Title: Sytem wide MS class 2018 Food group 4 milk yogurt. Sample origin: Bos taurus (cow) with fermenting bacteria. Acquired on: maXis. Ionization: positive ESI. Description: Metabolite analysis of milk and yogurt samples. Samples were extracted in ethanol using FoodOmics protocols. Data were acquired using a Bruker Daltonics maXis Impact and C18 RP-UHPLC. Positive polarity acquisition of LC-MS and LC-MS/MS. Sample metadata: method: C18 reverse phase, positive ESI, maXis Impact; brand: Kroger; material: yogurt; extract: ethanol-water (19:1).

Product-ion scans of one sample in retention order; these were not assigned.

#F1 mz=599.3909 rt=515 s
599.3885=1.00,599.8894=0.71

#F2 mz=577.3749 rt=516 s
577.3749=1.00

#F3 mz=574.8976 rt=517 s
144.0778=1.00,377.2132=1.00

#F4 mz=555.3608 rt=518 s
553.2536=0.07,555.3616=1.00

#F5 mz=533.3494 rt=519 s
135.0072=0.04,533.3495=1.00

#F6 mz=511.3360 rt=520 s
511.3372=1.00

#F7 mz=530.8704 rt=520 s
135.0062=1.00

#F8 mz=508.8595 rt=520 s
133.0866=1.00

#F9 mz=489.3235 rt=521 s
489.3224=1.00

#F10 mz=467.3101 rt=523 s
467.3095=1.00

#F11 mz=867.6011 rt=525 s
659.2906=0.07,659.3511=0.04,867.6013=1.00

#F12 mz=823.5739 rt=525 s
659.2894=0.04,823.5773=1.00

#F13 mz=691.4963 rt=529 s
691.4985=1.00

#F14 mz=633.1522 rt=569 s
223.0659=0.04,225.0470=0.02,287.0130=0.03,
299.0704=0.04,301.0574=0.03,355.0687=0.03,
356.0624=0.02,357.0700=0.07,358.0679=0.02,
373.1058=0.02,633.1501=1.00

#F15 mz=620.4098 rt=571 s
311.9478=0.08,331.9532=0.08,351.9646=0.09,
365.1067=0.10,393.9759=0.15,413.9775=0.12,
415.9659=0.12,455.9915=0.18,457.9857=0.14,
475.9978=0.16,477.9902=0.34,478.9889=0.08,
496.0017=0.07,539.9282=0.09,540.0087=1.00,
541.0040=0.09,558.0164=0.37,620.4131=0.60
